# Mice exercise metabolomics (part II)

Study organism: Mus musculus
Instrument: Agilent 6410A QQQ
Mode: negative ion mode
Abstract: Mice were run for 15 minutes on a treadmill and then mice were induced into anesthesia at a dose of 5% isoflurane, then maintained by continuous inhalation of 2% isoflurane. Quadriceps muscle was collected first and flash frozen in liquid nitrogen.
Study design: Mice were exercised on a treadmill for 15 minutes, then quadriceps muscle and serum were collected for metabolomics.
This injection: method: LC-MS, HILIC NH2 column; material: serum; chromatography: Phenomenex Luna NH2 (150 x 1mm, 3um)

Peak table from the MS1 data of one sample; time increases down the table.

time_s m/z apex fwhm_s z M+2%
1051 337.904 9.9e2 40 - -
1051 275.110 8.2e2 10 - -
1052 285.053 1.2e3 60 - -
1052 366.897 1.1e3 15 - -
1052 209.941 1.0e3 7 - -
1052 312.907 8.8e2 21 - -
1052 313.931 8.2e2 23 - -
1054 143.112 1.2e3 72 - -
1055 138.977 1.2e3 5 - -
1055 197.002 9.6e2 11 - -
1056 489.290 8.0e2 12 - -
1057 423.282 9.6e2 20 - -
1058 416.271 8.8e2 10 - -
1058 250.990 8.8e2 14 - -
1058 607.386 7.9e2 102 - -
1059 249.037 1.3e3 24 - -
1059 176.932 1.1e3 13 - -
1059 253.025 9.9e2 28 - -
1059 227.207 8.2e2 37 - -
1059 459.309 7.7e2 38 - -
1060 205.073 7.6e2 31 - -
1061 171.144 1.2e3 24 - -
1061 311.909 8.7e2 18 - -
1062 138.969 1.4e3 5 - -
1062 174.064 1.2e3 25 - -
1062 195.039 9.8e2 11 - -
1062 352.859 9.2e2 10 - -
1063 249.042 1.4e3 24 - -
1063 289.914 1.0e3 6 - -
1063 423.275 8.0e2 11 - -
1063 435.282 7.7e2 25 - -
1063 273.887 7.5e2 20 - -
1065 94.987 7.6e2 52 - -
1066 209.938 1.4e3 11 - -
1066 256.242 1.0e3 95 - -
1066 335.909 8.9e2 14 - -
1067 287.916 1.8e3 12 - -
1068 177.046 1.5e3 52 - -
1068 267.072 9.5e2 11 - -
1069 366.902 1.1e3 8 - -
1069 115.080 1.1e3 45 - -
1069 289.916 1.0e3 23 - -
1069 416.274 1.0e3 114 - -
1069 370.874 1.0e3 43 - -
1069 257.931 9.3e2 20 - -
1069 137.031 8.0e2 18 - -
1069 254.911 7.9e2 8 - -
1070 176.990 1.4e3 11 - -
1070 133.004 7.7e2 14 - -
1071 249.038 1.3e3 5 - -
1071 254.964 1.0e3 19 - -
1071 268.907 8.4e2 49 - -
1072 192.078 9.6e2 9 - -
1072 473.292 8.3e2 96 - -
1072 197.007 7.6e2 11 - -
1073 325.026 1.4e3 44 - -
1073 366.897 1.2e3 10 - -
1073 195.039 9.7e2 9 - -
1073 250.984 9.1e2 8 - -
1074 434.306 1.0e3 7 - -
1074 188.947 9.1e2 9 - -
1074 270.939 8.4e2 19 - -
1074 432.273 8.3e2 8 - -
1074 487.286 8.1e2 62 - -
1076 369.026 9.1e2 8 - -
1077 517.041 8.6e2 14 1 -
1077 459.313 8.3e2 35 - -
1077 211.938 7.6e2 21 - -
1077 257.932 7.6e2 14 - -
1078 196.913 1.4e3 22 - -
1078 255.097 7.9e2 7 - -
1080 475.307 7.3e2 59 - -
1081 250.987 9.5e2 32 - -
1082 126.909 1.2e3 19 - -
1082 195.038 9.3e2 8 - -
1082 461.291 8.5e2 87 - -
1082 407.279 7.9e2 12 - -
1083 407.285 8.9e2 25 - -
1083 416.270 7.4e2 8 - -
1084 370.875 7.8e2 6 - -
1085 176.933 1.5e3 42 - -
1085 171.143 1.0e3 25 - -
1085 261.069 9.8e2 11 - -
1086 192.074 9.8e2 69 - -
1087 335.906 1.1e3 39 - -
1087 188.944 8.0e2 18 - -
1087 489.286 7.4e2 19 - -
1088 214.918 1.5e3 10 - -
1088 396.868 1.5e3 32 - -
1088 261.128 7.5e2 12 - -
1089 126.911 1.2e3 23 - -
1090 137.034 9.1e2 11 - -
1090 270.942 8.0e2 16 - -
1091 176.898 1.1e3 9 - -
1091 257.928 9.1e2 10 - -
1091 352.863 8.8e2 34 - -
1091 293.894 7.7e2 9 - -
1093 253.031 1.0e3 6 - -
1093 261.066 9.8e2 14 - -
1093 209.069 9.7e2 26 - -
1093 489.293 7.7e2 18 - -
1095 267.067 9.8e2 15 - -
1096 370.873 8.7e2 41 - -
1096 407.283 8.6e2 12 - -
1096 318.153 7.3e2 41 - -
1097 209.941 1.6e3 37 - -
1097 138.946 1.5e3 30 - -
1097 193.063 1.1e3 11 - -
1098 249.042 1.5e3 45 - -
1098 390.258 1.2e3 155 - -
1098 267.073 1.1e3 6 - -
1098 450.303 7.5e2 23 - -
1099 186.980 1.8e3 126 - -
1099 434.302 1.1e3 45 - -
1099 275.107 9.6e2 12 - -
1100 293.897 1.1e3 45 - -
1100 1031.979 8.8e2 74 - -
1101 274.887 1.3e3 23 - -
1101 129.096 7.4e2 35 - -
1102 203.060 1.5e3 18 - -
1102 339.042 8.3e2 12 - -
1102 260.925 7.3e2 50 - -
1103 156.956 1.9e3 11 - -
1103 253.029 1.1e3 16 - -
1104 214.922 1.5e3 87 - -
1104 174.063 1.2e3 52 - -
1104 294.900 1.0e3 14 - -
1104 115.083 1.0e3 9 - -
1104 133.005 9.0e2 17 - -
1104 290.913 8.4e2 37 - -
1104 188.944 7.9e2 11 - -
1105 366.896 1.3e3 26 - -
1105 293.894 1.1e3 26 - -
1106 261.066 1.1e3 28 - -
1106 277.124 7.3e2 8 - -
1107 287.919 1.9e3 71 - -
1107 138.977 1.8e3 11 - -
1107 198.964 1.1e3 20 - -
1107 294.895 7.9e2 14 - -
1108 283.268 1.8e3 12 - -
1108 198.960 1.1e3 62 - -
1108 312.911 1.0e3 57 - -
1108 257.929 9.8e2 17 - -
1108 473.290 8.3e2 18 - -
1108 196.998 7.9e2 4 - -
1109 195.040 8.9e2 26 - -
1109 268.905 7.7e2 9 - -
1110 126.908 1.1e3 19 - -
1111 157.126 1.5e3 8 - -
1111 285.052 1.3e3 28 - -
1111 474.845 8.1e2 22 - -
1111 259.927 7.3e2 50 - -
1112 463.280 7.4e2 42 - -
1113 192.070 1.3e3 12 - -
1113 275.112 9.4e2 5 - -
1114 193.059 1.6e3 36 - -
1114 152.051 1.4e3 9 - -
1114 90.023 1.3e3 8 - -
1114 129.022 9.1e2 7 - -
1115 416.106 1.5e3 10 - -
1115 89.048 1.4e3 6 - -
1115 71.037 8.6e2 5 - -
1116 411.081 1.3e3 7 - -
1116 171.143 9.9e2 31 - -
1116 294.002 7.5e2 12 - -
1116 430.120 7.2e2 8 - -
1118 423.280 1.1e3 136 - -
1118 254.962 8.5e2 24 - -
1120 174.066 9.8e2 6 - -
1120 473.295 8.7e2 9 - -
1120 358.885 7.3e2 45 - -
1121 432.268 7.7e2 24 - -
1122 335.907 9.8e2 22 - -
1122 274.886 8.9e2 6 - -
1122 129.027 8.7e2 13 - -
1123 294.895 7.7e2 10 - -
1124 173.083 1.2e3 90 - -
1124 198.963 1.1e3 8 - -
1124 440.876 7.4e2 32 - -
1124 270.894 7.3e2 9 - -
1125 115.082 1.1e3 26 - -
1125 290.912 9.2e2 14 - -
1125 152.991 8.6e2 6 - -
1125 129.023 7.4e2 8 - -
1126 133.014 7.8e2 11 - -
1126 250.986 7.5e2 9 - -
1127 137.942 8.1e2 59 - -
1128 134.978 1.7e3 103 - -
1128 186.978 1.5e3 9 - -
1128 126.910 1.3e3 22 - -
1129 607.391 7.8e2 6 - -
1130 141.022 1.7e3 42 - -
1130 196.909 1.4e3 27 - -
1130 366.903 1.1e3 12 - -
1130 435.283 9.5e2 53 - -
1132 209.072 1.0e3 23 - -
1133 122.972 1.6e3 11 - -
1133 193.063 1.3e3 9 - -
1133 138.947 1.3e3 16 - -
1133 447.279 1.2e3 55 - -
1133 274.885 1.1e3 15 - -
1133 254.961 1.0e3 5 - -
1133 254.911 9.4e2 14 - -
1133 293.892 8.2e2 9 - -
1134 157.129 1.7e3 41 - -
1134 138.978 1.2e3 20 - -
1134 335.910 1.1e3 8 - -
1134 257.933 9.1e2 17 - -
1134 268.906 8.7e2 38 - -
1134 195.037 8.3e2 5 - -
1135 198.960 1.2e3 20 - -
1136 176.935 1.3e3 19 - -
1136 337.907 1.2e3 12 - -
1136 274.891 1.1e3 17 - -
1136 344.001 8.0e2 20 - -
1136 192.912 7.3e2 30 - -
1137 253.031 9.4e2 6 - -
1137 459.311 9.0e2 14 - -
1137 461.293 8.2e2 41 - -
1138 176.987 1.6e3 40 - -
1138 705.994 9.5e2 25 - -
1138 250.989 8.0e2 21 - -
1139 188.946 8.0e2 21 - -
1140 366.900 1.4e3 22 - -
1140 312.911 1.3e3 46 - -
1141 209.940 1.6e3 31 - -
1141 138.975 1.2e3 12 - -
1141 325.025 1.2e3 35 - -
1141 227.205 7.4e2 13 - -
1142 214.919 1.7e3 37 - -
1142 290.908 8.7e2 27 - -
1143 283.270 1.8e3 63 - -
1143 285.109 1.6e3 13 - -
1143 176.931 1.1e3 18 - -
1145 487.287 8.6e2 57 - -
1146 193.061 1.4e3 47 - -
1147 253.027 1.0e3 7 - -
1147 380.905 8.1e2 47 - -
1148 479.891 1.3e3 5 - -
1148 378.994 1.1e3 16 - -
1148 497.899 9.2e2 7 - -
1148 362.044 7.9e2 7 - -
1148 372.976 7.4e2 9 - -
1148 419.924 7.3e2 8 - -
1149 254.910 7.5e2 13 - -
1150 489.283 7.9e2 8 - -
1151 474.846 1.2e3 49 - -
1151 434.299 9.9e2 21 - -
1153 138.976 1.3e3 5 - -
1153 259.929 9.1e2 23 - -
1154 209.073 1.0e3 11 - -
1155 272.889 1.5e3 39 - -
1155 195.039 9.6e2 29 - -
1156 214.922 1.8e3 5 - -
1157 289.916 1.1e3 47 - -
1157 416.275 9.3e2 47 - -
1157 133.005 8.2e2 14 - -
1158 253.031 9.7e2 6 - -
1159 414.881 7.5e2 13 - -
1160 253.024 1.2e3 31 - -
1160 257.930 1.1e3 6 - -
1161 426.029 1.2e3 7 - -
1161 487.296 8.0e2 14 - -
1161 416.271 7.4e2 6 - -
1162 366.896 1.5e3 38 - -
1162 249.041 1.3e3 16 - -
1162 352.863 9.4e2 36 - -
1162 344.005 7.8e2 7 - -
1162 435.287 7.3e2 39 - -
1163 177.046 1.6e3 83 - -
1163 198.965 1.1e3 35 - -
1163 230.921 7.4e2 26 - -
1164 473.290 8.5e2 65 - -
1165 138.978 1.1e3 13 - -
1165 343.999 8.3e2 27 - -
1167 398.873 7.8e2 10 - -
1167 254.908 7.7e2 9 - -
1168 165.027 1.8e3 29 - -
1168 126.911 1.3e3 69 - -
1168 417.078 8.2e2 18 - -
1168 372.977 7.6e2 17 - -
1168 260.925 7.4e2 4 - -
1169 196.913 1.3e3 9 - -
1170 132.940 8.4e2 30 - -
1170 489.285 8.1e2 20 - -
1171 267.071 9.5e2 20 - -
1171 275.114 8.9e2 36 - -
1173 337.903 1.6e3 56 - -
1173 209.942 1.5e3 19 - -
1173 268.902 7.6e2 13 - -
1174 259.924 8.0e2 6 - -
1175 257.934 1.1e3 9 - -
1176 337.906 1.5e3 6 - -
1176 174.065 1.3e3 84 - -
1176 254.914 9.2e2 53 - -
1177 274.889 1.2e3 34 - -
1177 253.029 1.2e3 11 - -
1177 330.923 1.1e3 89 - -
1177 358.887 8.5e2 45 - -
1177 265.054 7.8e2 7 - -
1177 344.004 7.6e2 8 - -
1178 176.989 1.7e3 11 - -
1178 434.300 1.0e3 45 - -
1178 407.282 7.9e2 31 - -
1178 339.038 7.6e2 13 - -
1179 230.920 1.0e3 14 - -
1179 192.073 9.0e2 21 - -
1179 339.042 7.3e2 9 - -
1180 449.295 1.8e3 148 - -
1180 176.933 1.6e3 22 - -
1180 138.978 1.1e3 10 - -
1181 285.054 1.4e3 84 - -
1181 366.901 1.2e3 13 - -
1181 325.031 9.8e2 16 - -
1181 195.040 8.5e2 15 - -
1183 211.933 9.3e2 7 - -
1183 290.912 7.4e2 27 - -
1183 461.285 7.3e2 9 - -
1184 225.009 1.7e3 9 - -
1184 137.941 8.2e2 21 - -
1185 283.268 1.8e3 5 - -
1185 293.897 1.2e3 55 - -
1187 581.367 9.2e2 12 - -
1188 176.989 1.3e3 9 - -
1188 311.912 9.4e2 102 - -
1188 171.141 9.3e2 17 - -
1188 1031.978 8.1e2 73 - -
1188 260.922 7.7e2 8 - -
1190 98.957 1.7e3 149 - -
1191 157.132 1.3e3 8 - -
1191 253.026 1.1e3 6 - -
1191 274.892 9.1e2 7 - -
1191 230.924 8.9e2 12 - -
1191 171.146 7.8e2 23 - -
1191 339.036 7.6e2 8 - -
1191 250.992 7.4e2 7 - -
1192 289.919 8.7e2 13 - -
1193 141.023 1.5e3 12 - -
1193 196.908 1.1e3 8 - -
1193 259.925 1.1e3 10 - -
1193 94.986 9.5e2 38 - -
1194 344.006 1.3e3 13 - -
1194 115.083 1.1e3 10 - -
1194 259.929 1.0e3 17 - -
1194 132.943 8.9e2 10 - -
1195 209.938 1.7e3 53 - -
1195 289.915 9.5e2 9 - -
1195 265.051 8.4e2 23 - -
1196 358.887 1.2e3 26 - -
1196 192.078 8.7e2 15 - -
1197 257.933 1.2e3 17 - -
1197 350.864 7.5e2 38 - -
1198 283.270 1.8e3 112 - -
1198 138.977 1.4e3 13 - -
1198 261.067 1.0e3 13 - -
1198 487.288 9.6e2 49 - -
1198 256.241 9.0e2 5 - -
1198 211.938 8.6e2 19 - -
1199 459.311 8.0e2 60 - -
1200 157.128 1.8e3 113 - -
1200 267.072 9.7e2 21 - -
1200 260.926 9.3e2 15 - -
1201 138.945 1.3e3 50 - -
1201 216.928 7.3e2 8 - -
1203 432.272 7.4e2 18 - -
1203 398.869 7.2e2 29 - -
1205 191.027 1.8e3 46 - -
1206 249.043 1.2e3 41 - -
1206 254.908 9.1e2 8 - -
1206 132.940 7.7e2 7 - -
1208 254.965 1.0e3 75 - -
1208 325.026 9.8e2 14 - -
1208 473.286 7.6e2 12 - -
1208 461.291 7.3e2 29 - -
1209 209.072 1.2e3 37 - -
1209 370.873 1.0e3 119 - -
1209 442.874 7.8e2 36 - -
1210 337.907 1.5e3 23 - -
1210 165.027 1.5e3 75 - -
1210 209.941 1.4e3 17 - -
1210 177.046 1.2e3 35 - -
1210 192.075 1.2e3 21 - -
1210 416.278 8.1e2 20 - -
1210 261.067 8.0e2 11 - -
1211 325.031 9.8e2 6 - -
1211 168.968 7.9e2 19 - -
1211 230.925 7.4e2 16 - -
1212 253.025 1.2e3 37 - -
1212 138.947 1.1e3 20 - -
1212 380.909 8.7e2 13 - -
1213 447.278 1.2e3 52 - -
1213 138.974 1.1e3 13 - -
1214 268.907 7.9e2 32 - -
1214 344.005 7.3e2 20 - -
1216 186.980 1.8e3 64 - -
1216 198.961 1.6e3 70 - -
1216 173.083 1.2e3 57 - -
1216 188.948 7.7e2 9 - -
1216 407.285 7.5e2 11 - -
1217 254.963 1.2e3 38 - -
